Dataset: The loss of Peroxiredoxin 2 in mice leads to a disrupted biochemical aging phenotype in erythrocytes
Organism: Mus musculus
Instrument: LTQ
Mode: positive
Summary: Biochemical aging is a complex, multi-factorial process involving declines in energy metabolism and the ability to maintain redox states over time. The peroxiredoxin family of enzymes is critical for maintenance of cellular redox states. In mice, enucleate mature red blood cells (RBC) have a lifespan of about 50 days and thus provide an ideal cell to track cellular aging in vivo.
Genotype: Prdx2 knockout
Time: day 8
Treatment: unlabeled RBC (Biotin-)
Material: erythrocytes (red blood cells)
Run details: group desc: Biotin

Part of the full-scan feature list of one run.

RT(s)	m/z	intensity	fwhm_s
338	456.2	1.3e7	2
338	461.4	1.5e6	2
338	898.7	5.1e5	2
338	498.0	3.1e5	2
338	439.2	2.6e5	2
338	897.5	1.9e5	2
338	892.5	1.0e5	4
338	891.4	9.3e4	2
339	394.4	7.6e4	4
340	330.1	1.7e5	2
341	419.1	1.6e5	7
341	754.5	1.0e5	5
342	784.5	1.5e5	9
343	760.5	1.5e6	5
343	470.1	1.2e6	2
343	475.4	1.6e5	2
343	790.3	4.8e5	4
344	548.1	5.5e5	2
344	563.3	3.2e5	2
345	398.9	7.5e4	2
345	804.5	1.8e5	4
346	440.0	1.6e5	4
346	839.6	1.1e5	4
346	782.5	1.2e6	9
346	840.1	9.2e4	2
346	805.5	8.9e4	5
346	441.1	7.6e4	2
347	440.1	1.5e5	2
347	370.1	8.2e4	2
348	484.2	9.7e5	2
348	740.3	2.9e5	5
348	868.4	1.0e5	5
348	489.4	9.4e4	2
348	869.1	7.5e4	4
350	810.5	1.7e6	6
350	370.0	2.1e5	2
352	832.5	6.0e5	2
352	180.2	7.4e4	9
352	808.5	4.2e5	3
352	831.8	2.3e5	2
352	768.4	1.4e5	6
352	830.5	1.3e5	2
352	419.1	1.3e5	5
353	795.7	7.4e4	2
354	391.0	2.5e6	2
354	797.4	1.9e6	2
354	798.8	5.5e5	2
354	449.9	4.8e5	2
354	407.5	4.3e5	3
354	803.0	4.2e5	2
354	413.3	2.7e5	2
354	498.1	2.0e5	3
354	408.2	1.5e5	4
354	406.2	1.0e5	2
354	766.3	7.0e5	5
355	388.0	1.5e5	2
356	758.5	2.0e6	5
356	780.5	2.6e5	6
358	338.4	1.1e5	2
359	732.3	7.5e4	3
359	453.9	7.8e5	5
359	417.3	5.9e5	5
359	453.3	1.3e5	5
359	836.5	1.3e5	5
360	806.9	1.2e7	2
360	811.0	4.9e6	3
360	408.9	3.7e5	3
360	748.4	9.2e4	3
360	805.2	4.3e7	3
360	395.1	2.4e7	3
360	810.3	9.0e5	3
360	409.6	2.9e5	4
360	826.6	2.4e5	2
361	411.6	3.7e6	3
361	802.8	9.6e5	3
361	785.9	3.2e5	6
361	786.5	3.8e6	4
361	808.6	6.5e5	4
361	784.5	2.4e5	6
361	826.0	1.4e5	3
361	827.8	7.7e4	5
364	742.3	1.2e5	5
364	806.4	2.8e5	3
365	829.6	7.9e4	3
366	161.0	1.1e5	13
366	409.1	9.4e5	2
366	819.5	2.0e5	2
366	359.3	1.3e5	16
366	425.4	8.4e4	3
366	833.7	8.4e4	3
366	834.7	7.3e4	2
366	818.6	1.3e5	2
366	204.2	1.0e5	4
367	408.5	2.0e5	3
367	391.1	2.3e5	14
367	176.0	1.0e5	14
367	650.2	1.0e5	7
367	307.0	8.6e4	12
368	610.1	4.3e5	4
368	174.9	3.8e5	14
